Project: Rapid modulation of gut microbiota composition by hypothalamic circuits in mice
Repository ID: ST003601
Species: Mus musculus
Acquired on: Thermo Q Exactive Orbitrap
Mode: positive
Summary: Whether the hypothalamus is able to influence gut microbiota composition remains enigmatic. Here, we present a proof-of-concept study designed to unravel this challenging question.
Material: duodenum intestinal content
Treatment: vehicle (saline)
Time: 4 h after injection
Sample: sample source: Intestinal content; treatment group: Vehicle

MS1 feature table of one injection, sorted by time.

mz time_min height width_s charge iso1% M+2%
218.113 6.42 5.2e5 13 - - -
428.300 6.42 4.9e5 13 - - -
149.107 6.42 2.5e5 16 - - -
142.086 6.42 2.2e5 16 - - -
696.416 6.42 2.2e5 13 1 36 -
804.589 6.42 1.8e5 13 - - -
201.087 6.42 1.7e5 10 - - -
412.305 6.42 1.5e5 10 - - -
159.076 6.42 7.1e4 10 - - -
526.314 6.42 6.7e4 13 - - -
145.108 6.42 5.6e4 23 - - -
350.207 6.42 5.3e4 13 - - -
126.021 6.42 4.6e4 43 - - -
185.092 6.42 3.4e4 27 - - -
83.047 6.42 2.9e4 53 - - -
750.541 6.48 8.7e5 17 1 46 -
144.138 6.48 5.3e5 13 - - -
83.080 6.48 4.1e5 36 - - -
774.542 6.48 4.0e5 10 1 58 -
780.589 6.48 3.9e5 17 1 51 -
384.274 6.48 3.4e5 13 - - -
83.041 6.48 3.1e5 26 - - -
470.384 6.48 1.7e5 13 - - -
149.149 6.48 1.0e5 13 - - -
246.160 6.48 9.8e4 10 - - -
272.185 6.48 9.1e4 10 - - -
209.128 6.48 6.5e4 30 - - -
342.238 6.48 5.6e4 17 - - -
576.331 6.48 4.5e4 20 - - -
95.056 6.48 4.1e4 68 - - -
521.512 6.48 3.8e4 50 - - -
103.069 6.48 3.3e4 53 - - -
132.065 6.48 3.1e4 95 - - -
752.558 6.53 1.5e6 17 1 48 20
122.096 6.53 7.2e5 20 1 16 -
164.074 6.53 5.5e5 10 - - -
181.133 6.53 4.1e5 13 - - -
74.060 6.53 3.6e5 23 - - -
316.211 6.53 9.1e4 13 - - -
61.029 6.53 7.5e4 43 - - -
223.144 6.53 6.8e4 17 - - -
538.280 6.53 3.2e4 43 - - -
217.155 6.59 8.3e5 17 1 10 -
83.058 6.59 6.9e5 27 - - -
302.305 6.59 6.0e5 17 1 17 -
790.537 6.59 5.6e5 13 1 46 -
442.352 6.59 4.9e5 17 1 25 -
300.199 6.59 1.7e5 13 - - -
314.091 6.59 1.4e5 13 - - -
782.567 6.59 1.2e5 17 - - -
468.368 6.59 1.2e5 13 - - -
806.604 6.59 9.5e4 20 1 48 -
84.044 6.59 9.0e4 43 - - -
782.603 6.64 1.1e5 20 1 50 -
876.558 6.64 5.6e4 20 - - -
358.270 6.70 1.1e6 13 1 20 -
440.337 6.70 5.8e5 17 1 29 -
700.527 6.70 4.5e5 13 - - -
298.114 6.70 2.4e5 13 - - -
728.558 6.70 2.3e5 13 1 50 29
796.585 6.70 1.1e5 17 1 48 -
258.170 6.70 4.8e4 17 - - -
83.040 6.75 5.1e5 33 - - -
92.003 6.75 1.5e5 17 - - -
152.057 6.75 3.3e4 17 - - -
416.337 6.81 3.8e5 13 1 26 -
444.369 6.81 2.7e5 20 1 25 -
730.537 6.81 2.3e5 13 - - -
414.321 6.81 8.6e4 13 - - -
337.229 6.81 3.2e4 27 - - -
102.066 6.86 1.0e6 59 - - -
386.290 6.86 3.1e5 10 1 21 -
772.584 6.86 2.8e5 13 1 43 -
142.122 6.86 2.6e5 13 - - -
534.346 6.86 2.0e5 16 - - -
181.072 6.86 3.4e4 118 - - -
83.058 6.92 1.3e6 56 - - -
462.266 6.92 9.8e5 16 1 23 -
536.325 6.92 7.1e5 23 1 23 -
82.048 6.92 5.3e5 36 - - -
388.305 6.92 4.3e5 16 - - -
100.112 6.92 3.4e5 33 - - -
852.558 6.92 2.4e5 13 1 29 -
133.330 6.92 2.3e5 23 - - -
316.212 6.92 1.0e5 16 - - -
576.330 6.92 1.0e5 13 - - -
103.095 6.92 9.8e4 118 - - -
85.061 6.92 8.1e4 102 - - -
881.593 6.92 8.0e4 29 - - -
226.658 6.92 7.5e4 16 - - -
133.580 6.92 7.0e4 20 - - -
129.073 6.92 4.3e4 16 - - -
355.340 6.92 3.3e4 30 - - -
480.277 6.97 1.1e6 16 1 29 -
118.086 6.97 8.0e5 20 - - -
279.170 6.97 6.0e5 13 - - -
533.368 6.97 5.2e5 23 1 29 -
83.065 6.97 1.8e5 26 - - -
533.391 6.97 1.2e5 20 - - -
60.045 7.03 1.1e6 49 - - -
531.310 7.03 1.0e6 13 1 27 -
83.040 7.03 5.5e5 30 - - -
514.283 7.03 1.3e5 10 - - -
550.350 7.03 1.2e5 16 - - -
83.049 7.03 9.5e4 20 - - -
220.064 7.03 4.2e4 16 - - -
84.057 7.08 1.4e6 89 - - -
402.284 7.08 8.0e5 10 - - -
547.304 7.08 7.7e5 13 - - -
144.102 7.08 6.5e5 16 - - -
167.118 7.08 6.3e5 13 - - -
455.322 7.08 5.5e5 16 1 28 -
210.149 7.08 5.2e5 10 - - -
72.081 7.08 5.1e5 13 - - -
202.144 7.08 4.2e5 20 - - -
206.085 7.08 2.3e5 16 - - -
99.080 7.08 1.8e5 13 - - -
496.272 7.08 1.8e5 13 - - -
61.029 7.08 1.7e5 72 - - -
880.590 7.08 1.6e5 26 - - -
156.065 7.08 1.6e5 20 - - -
101.071 7.08 1.5e5 122 - - -
153.102 7.08 1.5e5 33 - - -
81.047 7.08 1.5e5 16 - - -
306.278 7.08 1.4e5 13 - - -
131.126 7.08 1.2e5 13 - - -
238.107 7.08 1.2e5 26 - - -
240.122 7.08 1.2e5 20 - - -
400.269 7.08 8.2e4 20 - - -
150.091 7.08 6.3e4 20 - - -
117.074 7.08 6.3e4 46 - - -
185.165 7.08 6.2e4 23 - - -
127.050 7.08 6.2e4 99 - - -
110.522 7.08 5.8e4 30 - - -
520.331 7.08 4.9e4 26 - - -
97.040 7.08 4.7e4 30 - - -
123.092 7.08 4.3e4 30 - - -
882.598 7.08 4.2e4 20 - - -
425.337 7.08 3.8e4 36 - - -
326.305 7.08 3.8e4 108 - - -
184.108 7.08 3.8e4 20 - - -
161.092 7.08 3.7e4 26 - - -
332.243 7.14 1.1e6 16 - - -
376.225 7.14 8.4e5 13 1 22 -
165.102 7.14 6.9e5 16 1 10 -
344.206 7.14 6.8e5 10 - - -
549.320 7.14 6.3e5 20 - - -
129.110 7.14 5.7e5 13 - - -
70.065 7.14 5.5e5 13 - - -
302.196 7.14 3.5e5 13 - - -
186.149 7.14 3.1e5 16 - - -
489.307 7.14 2.0e5 10 - - -
428.250 7.14 1.9e5 20 - - -
290.159 7.14 1.6e5 16 - - -
83.043 7.14 5.7e4 49 - - -
160.108 7.19 1.1e6 13 - - -
203.139 7.19 1.1e6 20 1 9 -
194.092 7.19 4.1e5 13 - - -
106.052 7.19 6.8e4 33 - - -
191.081 7.19 6.6e4 17 - - -
168.138 7.19 6.5e4 13 - - -
108.081 7.19 5.4e4 16 - - -
170.096 7.25 1.5e6 13 - - -
230.138 7.25 6.3e5 13 1 11 -
247.165 7.25 3.6e5 10 - - -
264.126 7.25 3.4e5 10 - - -
129.102 7.25 2.8e5 13 - - -
138.091 7.25 2.6e5 23 - - -
212.091 7.25 1.9e5 13 - - -
330.227 7.25 1.6e5 23 - - -
800.579 7.25 1.2e5 13 - - -
213.159 7.25 9.6e4 20 - - -
182.154 7.25 8.8e4 56 - - -
232.118 7.25 6.8e4 40 - - -
114.055 7.25 5.6e4 69 - - -
132.066 7.25 4.9e4 20 - - -
202.097 7.30 1.4e6 10 - - -
497.133 7.30 1.3e6 17 1 21 -
118.123 7.30 9.9e5 23 1 8 -
812.543 7.30 7.7e5 10 1 56 17
836.543 7.30 6.9e5 10 1 53 -
174.149 7.30 5.8e5 20 1 9 -
514.160 7.30 5.8e5 17 1 23 -
350.101 7.30 5.6e5 13 - - -
174.112 7.30 3.7e5 13 - - -
88.112 7.30 3.3e5 20 - - -
194.117 7.30 3.0e5 20 - - -
475.291 7.30 2.7e5 13 - - -
224.095 7.30 2.2e5 13 - - -
135.092 7.30 1.8e5 36 - - -
355.284 7.30 1.4e5 30 - - -
266.138 7.30 1.1e5 52 - - -
115.050 7.30 1.1e5 49 - - -
173.092 7.30 1.1e5 33 - - -
244.202 7.30 1.0e5 13 - - -
140.071 7.30 7.2e4 40 - - -
126.066 7.30 6.7e4 69 - - -
124.087 7.30 5.4e4 33 - - -
337.273 7.30 4.7e4 30 - - -
242.150 7.30 4.4e4 23 - - -
